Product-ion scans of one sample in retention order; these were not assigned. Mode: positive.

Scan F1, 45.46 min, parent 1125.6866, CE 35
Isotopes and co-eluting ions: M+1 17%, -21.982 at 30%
++++ (over 70%): 1067.603
+++ (30 to 70%): 1066.562
++ (10 to 30%): 1106.596	1107.660
+ (up to 10%): 864.527	865.514	899.597	900.604	995.010	995.770	996.666	1023.689	1038.769	1039.620	1063.628	1096.615	1097.714

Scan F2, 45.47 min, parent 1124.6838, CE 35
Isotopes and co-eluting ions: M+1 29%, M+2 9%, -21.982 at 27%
++++ (over 70%): 1065.634	1066.617
++ (10 to 30%): 1105.677	1106.645
+ (up to 10%): 863.482	864.531	898.654	899.678	948.492	994.556	995.611	1037.627	1038.708	1061.744	1062.800	1067.688	1095.639	1096.645

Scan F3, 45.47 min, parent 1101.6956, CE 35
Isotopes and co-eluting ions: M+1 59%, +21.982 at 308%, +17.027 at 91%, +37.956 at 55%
++++ (over 70%): 665.266
+++ (30 to 70%): 647.391	1083.561
++ (10 to 30%): 485.327	607.385	1043.340
+ (up to 10%): 339.249	357.191	372.277	391.231	456.298	486.296	504.182	514.299	536.074	579.284	598.389	632.359	637.352	745.147	777.642	816.519	833.272	834.253	859.311	873.333	874.262	875.359	891.455	892.446	970.470	988.541	1073.455

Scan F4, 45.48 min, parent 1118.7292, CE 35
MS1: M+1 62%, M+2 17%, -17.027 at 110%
++++ (over 70%): 704.383	1091.717
+++ (30 to 70%): 819.506	849.483	948.585	1090.890	1100.524
++ (10 to 30%): 542.632	602.417	666.900	772.967	795.667	799.525	876.475	878.786	947.587	1000.622	1006.412	1036.531	1075.984	1089.966
+ (up to 10%): 1008.338	1074.738

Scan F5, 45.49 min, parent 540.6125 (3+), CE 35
++++ (over 70%): 327.195	485.576	519.111
+++ (30 to 70%): 182.175	235.230	310.017	352.090	392.639	509.533	519.902	531.777
++ (10 to 30%): 194.993	226.397	280.000	283.426	289.458	315.504	376.298	379.428	408.419	423.813	505.123	510.762	512.305	522.761	523.387	524.546	735.841
+ (up to 10%): 413.481

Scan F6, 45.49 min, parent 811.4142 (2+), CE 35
++++ (over 70%): 736.645
+++ (30 to 70%): 680.061
++ (10 to 30%): 722.650	737.602	788.576	1164.507	1165.545
+ (up to 10%): 308.278	421.325	439.254	456.191	538.425	555.426	665.842	666.516	680.834	681.477	723.527	727.962	780.118	787.802	793.128	794.018	795.133	801.504	802.138	994.419	995.434	996.547	1065.513	1066.561	1067.606	1166.591	1221.523	1222.584	1223.655

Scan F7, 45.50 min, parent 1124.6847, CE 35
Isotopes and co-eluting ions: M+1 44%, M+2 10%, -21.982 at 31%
++++ (over 70%): 1066.628
+++ (30 to 70%): 1065.637
++ (10 to 30%): 1105.814	1106.672
+ (up to 10%): 863.687	864.596	899.622	949.542	994.574	995.598	1037.691	1038.606	1062.753	1067.606	1095.713	1096.680

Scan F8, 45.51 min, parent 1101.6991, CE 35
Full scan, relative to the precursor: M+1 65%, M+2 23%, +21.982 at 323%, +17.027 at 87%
++++ (over 70%): 665.338
++ (10 to 30%): 485.340	647.276	1043.363	1083.671
+ (up to 10%): 339.237	356.970	372.260	391.349	456.355	486.328	504.260	508.247	514.321	536.419	598.483	607.431	619.271	632.374	745.290	834.335	857.252	859.469	873.546	875.205	891.405	892.384	970.327	988.354	1073.496

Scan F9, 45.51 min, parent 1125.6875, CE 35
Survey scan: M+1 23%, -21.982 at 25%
++++ (over 70%): 1066.717	1067.636
++ (10 to 30%): 1066.064	1106.659	1107.673
+ (up to 10%): 864.587	865.561	899.554	994.749	995.601	996.563	1038.173	1038.879	1039.702	1062.667	1063.720	1096.724	1097.752

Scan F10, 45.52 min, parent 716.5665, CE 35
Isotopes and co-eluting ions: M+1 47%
++++ (over 70%): 554.421
++ (10 to 30%): 536.556
+ (up to 10%): 308.929	341.104	355.179	370.846	428.853	444.754	476.825	487.974	502.990	598.923	604.367	671.323	672.400	676.666	688.706	698.571	699.371

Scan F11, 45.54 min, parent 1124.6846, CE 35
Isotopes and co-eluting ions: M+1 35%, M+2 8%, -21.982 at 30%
++++ (over 70%): 1065.679	1066.655
++ (10 to 30%): 1105.682	1106.672
+ (up to 10%): 863.603	864.565	898.483	899.464	949.653	994.545	995.613	1037.667	1038.686	1062.760	1067.669	1095.791	1096.733

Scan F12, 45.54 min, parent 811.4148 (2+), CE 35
++++ (over 70%): 736.624
+++ (30 to 70%): 680.066
++ (10 to 30%): 680.961	722.662	737.400	788.134	1164.615	1165.640
+ (up to 10%): 308.213	421.179	456.184	538.340	666.052	666.893	671.364	714.548	723.537	728.192	738.194	780.450	789.110	792.823	793.518	794.722	801.777	994.352	995.561	1065.410	1066.491	1067.386	1136.514	1137.553	1166.569	1221.616	1222.645	1359.770

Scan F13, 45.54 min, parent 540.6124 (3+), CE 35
++++ (over 70%): 439.323	582.132	736.218
+++ (30 to 70%): 197.106	298.471	411.592	471.470	496.292	500.840	531.746
++ (10 to 30%): 241.283	249.087	327.026	342.101	355.277	370.967	409.289	422.170	454.431	485.099	509.195	523.121
+ (up to 10%): 467.385	468.038

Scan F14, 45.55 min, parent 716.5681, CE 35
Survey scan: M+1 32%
++++ (over 70%): 554.428
+ (up to 10%): 207.203	281.064	371.057	429.068	503.462	536.538	562.904	579.709	618.539	698.361	699.442

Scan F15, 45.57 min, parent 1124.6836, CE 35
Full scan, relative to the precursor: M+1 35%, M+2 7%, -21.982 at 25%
++++ (over 70%): 1066.636
+++ (30 to 70%): 1065.670
++ (10 to 30%): 1105.691	1106.678
+ (up to 10%): 863.564	864.489	898.575	899.562	949.646	994.624	995.595	1037.714	1038.714	1062.660	1067.638	1095.653	1096.754

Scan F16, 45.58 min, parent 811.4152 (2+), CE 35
++++ (over 70%): 736.620
++ (10 to 30%): 666.084	679.820	680.486	737.461	788.101	1164.539	1165.550
+ (up to 10%): 308.207	407.244	439.216	456.259	538.336	555.273	626.272	667.068	681.430	722.383	723.064	727.768	728.472	780.117	788.911	792.631	793.234	793.890	801.837	994.432	995.479	1065.482	1066.510	1166.589	1221.600	1222.623	1223.662	1358.593

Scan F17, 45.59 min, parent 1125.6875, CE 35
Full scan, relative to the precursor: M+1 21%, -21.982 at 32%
++++ (over 70%): 1066.594	1067.588
++ (10 to 30%): 1106.610	1107.587
+ (up to 10%): 864.564	865.571	882.569	899.553	900.529	994.758	995.626	996.638	1038.667	1039.668	1062.721	1063.749	1096.666	1097.650

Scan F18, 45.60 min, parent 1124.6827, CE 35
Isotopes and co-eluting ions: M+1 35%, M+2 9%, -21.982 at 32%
++++ (over 70%): 1066.673
+++ (30 to 70%): 1065.683
++ (10 to 30%): 1105.667	1106.617
+ (up to 10%): 863.502	864.558	899.520	949.627	994.562	995.678	1037.604	1038.691	1067.557	1095.776	1096.636

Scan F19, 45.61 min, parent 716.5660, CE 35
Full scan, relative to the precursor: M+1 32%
++++ (over 70%): 554.410
++ (10 to 30%): 536.612
+ (up to 10%): 253.122	274.980	340.999	358.402	370.708	387.278	417.046	429.082	573.375	612.239	689.307	698.570	699.401

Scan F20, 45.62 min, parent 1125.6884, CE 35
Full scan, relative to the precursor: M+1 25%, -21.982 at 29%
++++ (over 70%): 1066.604
+++ (30 to 70%): 1067.627
++ (10 to 30%): 1106.639	1107.654
+ (up to 10%): 864.515	899.623	995.106	995.729	996.701	1038.634	1039.635	1062.740	1096.649	1097.625

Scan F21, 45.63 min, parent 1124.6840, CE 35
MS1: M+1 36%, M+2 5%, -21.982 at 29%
++++ (over 70%): 1066.668
+++ (30 to 70%): 1065.712
++ (10 to 30%): 1105.642	1106.646
+ (up to 10%): 863.343	864.494	899.701	948.650	949.523	994.599	995.588	1037.634	1038.658	1062.931	1067.642	1095.705	1096.766

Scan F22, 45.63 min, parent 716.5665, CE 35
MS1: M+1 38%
++++ (over 70%): 554.396
+ (up to 10%): 281.187	371.016	380.404	429.029	444.737	449.195	503.321	519.529	536.578	555.090	603.542	604.567	613.469	698.924

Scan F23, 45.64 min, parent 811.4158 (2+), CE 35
++++ (over 70%): 736.707
+++ (30 to 70%): 680.130
++ (10 to 30%): 666.029	723.049	737.491	788.209	1164.541	1165.573
+ (up to 10%): 308.256	421.311	439.198	456.242	538.288	666.998	671.254	672.068	681.082	722.361	723.984	727.961	728.882	764.246	789.069	793.398	793.999	801.575	994.413	995.492	1065.498	1066.479	1067.481	1166.621	1221.562	1222.529	1223.693	1358.766

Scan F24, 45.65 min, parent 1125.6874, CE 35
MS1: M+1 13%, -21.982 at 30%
++++ (over 70%): 1066.567	1067.609
++ (10 to 30%): 1106.671	1107.665
+ (up to 10%): 864.581	865.554	899.391	900.552	995.044	995.698	996.617	1038.732	1039.660	1063.738	1068.578	1096.701	1097.741

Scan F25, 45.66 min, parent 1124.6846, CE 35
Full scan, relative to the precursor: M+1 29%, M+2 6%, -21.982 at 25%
++++ (over 70%): 1066.621
+++ (30 to 70%): 1065.653
++ (10 to 30%): 1105.632	1106.594
+ (up to 10%): 863.485	864.458	898.759	899.683	949.632	994.552	995.594	1037.535	1038.558	1062.625	1067.624	1095.567	1096.622

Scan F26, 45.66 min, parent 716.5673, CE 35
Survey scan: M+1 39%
++++ (over 70%): 554.299
+ (up to 10%): 297.051	382.088	429.144	536.495	545.498	555.034	574.453	604.243	684.616	698.357	699.252	700.582

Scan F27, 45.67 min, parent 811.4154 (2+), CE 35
++++ (over 70%): 736.646
+++ (30 to 70%): 680.463
++ (10 to 30%): 666.207	679.765	722.836	737.414	788.203	1164.603	1165.607
+ (up to 10%): 308.192	439.372	456.306	626.433	667.039	671.543	681.669	723.571	727.287	728.148	738.039	780.495	788.941	793.131	793.869	794.601	801.700	994.410	995.555	1065.441	1066.488	1067.540	1166.599	1221.573	1222.518	1223.582	1359.773

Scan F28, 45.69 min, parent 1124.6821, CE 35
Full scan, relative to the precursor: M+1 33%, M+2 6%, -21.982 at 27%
++++ (over 70%): 1066.623
+++ (30 to 70%): 1065.729	1106.634
++ (10 to 30%): 1105.670
+ (up to 10%): 863.528	864.477	898.504	899.616	994.722	995.642	1037.604	1038.566	1062.785	1067.621	1095.761	1096.764

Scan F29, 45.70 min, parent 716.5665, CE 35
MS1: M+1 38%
++++ (over 70%): 554.392
++ (10 to 30%): 536.591
+ (up to 10%): 267.080	355.114	428.795	439.245	444.936	458.833	474.359	491.349	504.094	519.386	555.333	589.089	624.963	647.759	648.718	698.082	698.985

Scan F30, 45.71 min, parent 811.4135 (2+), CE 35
++++ (over 70%): 736.710
+++ (30 to 70%): 680.499	737.462
++ (10 to 30%): 666.241	679.853	722.687	788.209	1164.554	1165.578
+ (up to 10%): 308.230	421.302	439.204	456.247	538.219	555.271	667.054	671.355	672.011	681.514	723.327	728.056	780.460	788.897	793.264	794.047	794.989	801.818	994.518	995.474	1065.492	1066.501	1067.572	1166.597	1221.624	1222.572	1223.658

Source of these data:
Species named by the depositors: Brassica oleracea var. capitata
Instrument: LTQ-FT (Thermo Fisher Scientific)
This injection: tissue: leaf; cultivar: T-767; organism: Brassica oleracea var. capitata
Data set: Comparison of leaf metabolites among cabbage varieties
